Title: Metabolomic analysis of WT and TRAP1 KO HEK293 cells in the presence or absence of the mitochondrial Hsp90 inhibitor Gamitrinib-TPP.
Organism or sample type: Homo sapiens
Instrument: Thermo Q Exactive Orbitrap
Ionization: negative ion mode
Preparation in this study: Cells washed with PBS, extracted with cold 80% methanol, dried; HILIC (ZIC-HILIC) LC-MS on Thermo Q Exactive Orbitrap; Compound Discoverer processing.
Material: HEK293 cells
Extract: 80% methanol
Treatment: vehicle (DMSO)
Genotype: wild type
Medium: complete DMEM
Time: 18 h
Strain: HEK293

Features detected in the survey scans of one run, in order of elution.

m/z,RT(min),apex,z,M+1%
232.925,0.17,1.6e5,-,-
128.031,0.26,3.1e4,-,-
124.004,0.33,1.2e5,-,-
155.010,0.37,4.0e4,-,-
124.015,0.40,2.7e4,-,-
128.031,0.51,3.1e4,-,-
232.925,0.53,1.4e5,-,-
155.010,0.55,3.6e4,-,-
141.023,0.55,3.0e4,-,-
128.031,0.66,3.6e4,-,-
198.101,0.68,2.7e4,-,-
232.925,0.71,1.3e5,-,-
155.010,0.71,3.1e4,-,-
127.999,0.73,3.3e4,-,-
147.031,0.73,3.1e4,-,-
91.030,0.75,1.2e5,-,-
144.021,0.77,3.0e4,-,-
155.010,0.82,3.4e4,-,-
141.012,0.82,3.3e4,-,-
141.023,0.86,3.5e4,-,-
141.012,1.02,4.0e4,-,-
91.030,1.13,1.1e5,-,-
141.023,1.13,3.6e4,-,-
147.031,1.17,3.4e4,-,-
127.999,1.17,2.8e4,-,-
149.061,1.17,2.8e4,-,-
141.012,1.24,4.4e4,-,-
128.032,1.24,3.0e4,-,-
127.999,1.29,2.7e4,-,-
155.010,1.31,3.3e4,-,-
141.012,1.46,3.9e4,-,-
155.010,1.46,3.2e4,-,-
127.999,1.49,2.9e4,-,-
141.023,1.51,4.0e4,-,-
232.925,1.60,3.3e5,-,-
314.928,1.60,4.2e4,-,-
234.976,1.60,2.7e4,-,-
141.012,1.62,4.2e4,-,-
123.902,1.62,2.9e4,-,-
155.010,1.64,3.0e4,-,-
130.042,1.69,2.7e4,-,-
104.026,1.71,2.7e4,-,-
155.010,1.75,3.1e4,-,-
232.925,1.80,1.9e5,-,-
141.023,1.86,3.9e4,-,-
144.021,1.89,3.3e4,-,-
128.026,1.93,3.0e4,-,-
135.043,1.95,5.7e4,-,-
747.529,1.95,5.4e4,-,-
147.032,1.95,5.2e4,-,-
773.548,1.95,3.1e4,-,-
91.030,1.97,1.0e5,-,-
124.015,1.97,2.7e4,-,-
400.307,1.99,1.1e5,1,27
309.175,1.99,8.7e4,-,-
141.012,1.99,4.7e4,-,-
279.164,2.01,7.7e4,-,-
445.354,2.01,5.8e4,-,-
104.333,2.01,4.8e4,-,-
141.013,2.01,4.2e4,-,-
353.201,2.01,4.1e4,-,-
627.527,2.01,3.9e4,-,-
311.296,2.01,3.5e4,-,-
164.047,2.01,2.7e4,-,-
397.227,2.01,2.7e4,-,-
375.276,2.03,2.2e5,1,23
790.575,2.03,1.5e5,1,51
816.591,2.03,1.1e5,1,71
273.128,2.03,8.3e4,-,-
250.145,2.03,7.4e4,-,-
655.558,2.03,7.2e4,-,-
459.203,2.03,6.9e4,-,-
313.079,2.03,4.8e4,-,-
312.173,2.03,4.7e4,-,-
491.359,2.03,4.6e4,-,-
372.276,2.03,4.6e4,-,-
866.611,2.03,3.9e4,-,-
748.537,2.03,3.5e4,-,-
388.253,2.03,2.8e4,-,-
365.247,2.05,2.7e5,1,24
818.607,2.05,1.6e5,1,48
449.174,2.05,1.4e5,1,28
327.233,2.05,8.1e4,-,-
844.626,2.05,7.2e4,1,45
283.111,2.05,6.6e4,-,-
840.594,2.05,4.9e4,1,78
413.198,2.05,4.5e4,-,-
842.609,2.05,4.4e4,-,-
886.572,2.05,4.2e4,-,-
804.590,2.05,3.2e4,-,-
463.328,2.05,3.2e4,-,-
235.134,2.07,1.9e5,1,18
379.253,2.07,5.2e4,-,-
365.267,2.07,3.7e4,-,-
303.233,2.09,7.1e4,-,-
239.060,2.11,1.3e5,-,-
269.249,2.11,8.3e4,-,-
267.233,2.11,7.1e4,-,-
351.221,2.11,7.1e4,-,-
885.569,2.11,6.4e4,-,-
788.560,2.11,4.1e4,-,-
211.134,2.11,3.4e4,-,-
149.061,2.11,3.3e4,-,-
345.282,2.11,3.3e4,-,-
656.561,2.11,3.1e4,-,-
279.233,2.14,1.4e5,1,21
353.049,2.14,6.9e4,-,-
445.200,2.14,5.5e4,-,-
223.029,2.14,2.9e4,-,-
297.244,2.16,1.2e5,1,19
317.251,2.16,3.6e4,-,-
150.056,2.16,2.7e4,-,-
253.218,2.18,4.0e5,1,19
761.595,2.18,4.1e4,-,-
251.202,2.18,4.0e4,-,-
241.218,2.20,1.6e5,1,20
239.202,2.20,5.1e4,-,-
337.237,2.20,4.7e4,-,-
249.186,2.20,3.8e4,-,-
128.040,2.20,3.0e4,-,-
447.135,2.20,2.8e4,-,-
225.186,2.22,1.0e5,-,-
277.181,2.22,1.0e5,-,-
299.259,2.22,4.6e4,-,-
239.129,2.22,4.6e4,-,-
155.010,2.22,3.7e4,-,-
269.213,2.24,1.4e5,1,17
213.186,2.26,1.2e5,-,-
165.041,2.26,9.0e4,-,-
225.062,2.26,3.7e4,-,-
219.031,2.26,3.0e4,-,-
173.025,2.28,4.4e4,-,-
293.176,2.31,1.4e5,1,20
277.166,2.33,5.4e4,-,-
258.154,2.33,3.5e4,-,-
339.145,2.33,3.0e4,-,-
197.155,2.33,2.7e4,-,-
229.145,2.35,1.8e5,1,12
193.091,2.35,4.7e4,-,-
195.139,2.35,4.2e4,-,-
128.032,2.35,2.8e4,-,-
271.228,2.37,8.8e4,-,-
185.155,2.39,1.5e5,1,12
244.138,2.39,5.5e4,-,-
141.023,2.42,4.7e4,-,-
199.077,2.42,3.9e4,-,-
315.254,2.42,2.7e4,-,-
367.065,2.44,1.4e5,1,21
230.997,2.46,3.6e4,-,-
255.010,2.46,3.1e4,-,-
141.011,2.50,4.8e4,-,-
126.996,2.50,3.3e4,-,-
162.042,2.50,3.1e4,-,-
127.999,2.50,2.8e4,-,-
130.041,2.50,2.7e4,-,-
91.030,2.53,9.2e4,-,-
155.010,2.53,3.0e4,-,-
160.936,2.55,5.2e4,-,-
169.124,2.55,4.0e4,-,-
194.906,2.57,8.4e4,-,-
249.033,2.57,3.0e4,-,-
144.046,2.62,4.0e4,-,-
270.117,2.68,5.5e4,1,27
155.108,2.70,4.9e4,-,-
297.135,2.75,9.0e4,-,-
201.113,2.75,4.4e4,-,-
277.018,2.75,3.7e4,-,-
187.007,2.77,4.0e5,1,11
91.030,2.77,9.2e4,-,-
177.092,2.77,3.1e4,-,-
135.045,2.79,9.7e4,-,-
498.290,2.79,6.3e4,-,-
329.191,2.79,3.1e4,-,-
357.156,2.82,6.0e4,-,-
286.917,2.82,2.9e4,-,-
202.091,2.84,3.9e4,-,-
133.015,2.84,2.8e4,-,-
239.033,2.93,1.2e5,-,-
221.119,2.93,9.7e4,-,-
156.965,2.93,2.7e4,-,-
351.034,2.95,6.4e4,-,-
149.061,2.95,2.8e4,-,-
247.119,3.02,3.4e4,-,-
129.092,3.06,3.8e5,1,8
242.177,3.08,3.2e5,-,-
188.039,3.08,1.1e5,-,-
235.120,3.08,6.2e4,-,-
201.150,3.08,4.8e4,-,-
301.107,3.08,3.0e4,-,-
265.131,3.08,3.0e4,-,-
241.073,3.10,2.6e5,1,14
185.028,3.10,4.5e4,-,-
183.066,3.10,4.5e4,-,-
187.134,3.10,2.9e4,-,-
213.964,3.13,4.5e4,-,-
173.118,3.13,4.3e4,-,-
172.991,3.15,2.7e5,-,-
174.986,3.15,1.5e5,-,-
169.048,3.15,8.1e4,-,-
448.307,3.15,7.2e4,-,-
